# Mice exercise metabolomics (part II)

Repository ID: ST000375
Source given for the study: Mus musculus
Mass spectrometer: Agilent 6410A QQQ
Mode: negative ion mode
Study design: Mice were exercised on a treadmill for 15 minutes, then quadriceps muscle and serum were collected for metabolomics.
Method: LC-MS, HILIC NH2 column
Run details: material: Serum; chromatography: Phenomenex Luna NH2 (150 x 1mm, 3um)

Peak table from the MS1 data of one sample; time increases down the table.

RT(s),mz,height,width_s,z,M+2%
340,271.085,1.0e3,30,-,-
341,209.068,1.0e3,99,-,-
341,356.994,6.5e2,14,-,-
343,345.089,1.6e3,32,-,-
343,284.267,8.1e2,26,-,-
343,334.153,6.5e2,9,-,-
344,276.936,7.5e2,20,-,-
344,327.019,6.7e2,11,-,-
345,211.066,1.2e3,26,-,-
345,198.953,8.0e2,14,-,-
346,194.988,7.0e2,26,-,-
348,365.031,1.2e3,38,-,-
349,199.806,1.4e3,32,-,-
350,262.064,8.0e2,29,-,-
350,694.955,6.9e2,29,-,-
351,235.181,9.1e2,16,-,-
351,339.037,8.5e2,5,-,-
352,806.990,8.0e2,73,-,-
352,313.910,8.0e2,29,-,-
353,208.072,1.6e3,18,-,-
353,162.839,1.1e3,23,-,-
353,271.087,9.1e2,23,-,-
353,326.030,8.7e2,21,-,-
353,339.035,7.9e2,22,-,-
354,194.907,1.4e3,73,-,-
354,235.183,1.0e3,10,-,-
355,129.093,1.2e3,70,-,-
355,331.925,6.8e2,10,-,-
355,444.979,6.5e2,41,-,-
356,314.907,1.1e3,11,-,-
356,330.973,9.8e2,28,-,-
357,388.820,7.5e2,31,-,-
357,288.071,7.3e2,20,-,-
358,195.034,7.2e2,8,-,-
359,160.842,1.2e3,10,-,-
359,227.203,1.2e3,5,-,-
359,318.063,6.6e2,10,-,-
360,130.994,1.3e3,9,-,-
360,262.060,8.0e2,22,-,-
360,288.912,7.7e2,13,-,-
361,1040.039,1.8e3,80,-,-
361,257.925,1.2e3,47,-,-
361,331.101,7.8e2,20,-,-
361,159.848,7.4e2,15,-,-
362,225.082,6.9e2,16,-,-
363,329.099,7.4e2,8,-,-
364,171.144,2.1e3,7,-,-
364,121.034,9.3e2,10,-,-
364,209.075,8.8e2,8,-,-
364,195.039,7.1e2,12,-,-
365,332.921,1.5e3,15,-,-
365,271.090,1.0e3,17,-,-
365,136.942,7.6e2,7,-,-
365,161.846,7.3e2,16,-,-
365,275.109,7.0e2,33,-,-
365,326.033,6.9e2,15,-,-
365,347.091,6.6e2,18,-,-
366,230.993,1.1e3,7,-,-
366,130.999,9.8e2,7,-,-
366,162.845,7.9e2,7,-,-
366,276.936,7.4e2,12,-,-
367,312.914,2.0e3,7,1,-
367,129.097,9.6e2,7,-,-
367,594.968,7.3e2,22,-,-
367,329.929,6.7e2,9,-,-
367,194.994,6.7e2,6,-,-
368,59.019,1.4e3,7,-,-
368,345.096,1.4e3,6,-,-
368,195.818,1.3e3,7,-,-
368,136.897,1.2e3,6,-,-
368,280.989,8.7e2,12,-,-
368,225.086,8.0e2,9,-,-
369,286.106,7.1e2,31,-,-
370,330.978,9.5e2,18,-,-
370,325.033,8.0e2,10,-,-
372,329.924,9.6e2,26,-,-
373,129.092,9.1e2,9,-,-
373,209.934,8.5e2,9,-,-
373,313.909,7.6e2,47,-,-
374,136.891,1.0e3,8,-,-
374,325.019,9.6e2,16,-,-
374,339.032,9.6e2,7,-,-
374,121.029,9.1e2,14,-,-
374,347.088,6.9e2,6,-,-
374,394.977,6.5e2,49,-,-
375,274.053,1.7e3,7,-,-
375,199.806,1.3e3,31,-,-
375,276.055,8.1e2,18,-,-
375,334.149,6.8e2,18,-,-
376,136.893,1.3e3,12,-,-
376,230.987,1.0e3,17,-,-
376,162.840,9.9e2,25,-,-
376,316.065,8.5e2,42,-,-
376,276.932,7.9e2,12,-,-
377,180.990,1.3e3,28,-,-
377,195.033,7.7e2,20,-,-
378,265.149,6.7e2,14,-,-
379,271.085,1.0e3,18,-,-
379,144.066,7.9e2,26,-,-
379,347.093,6.6e2,5,-,-
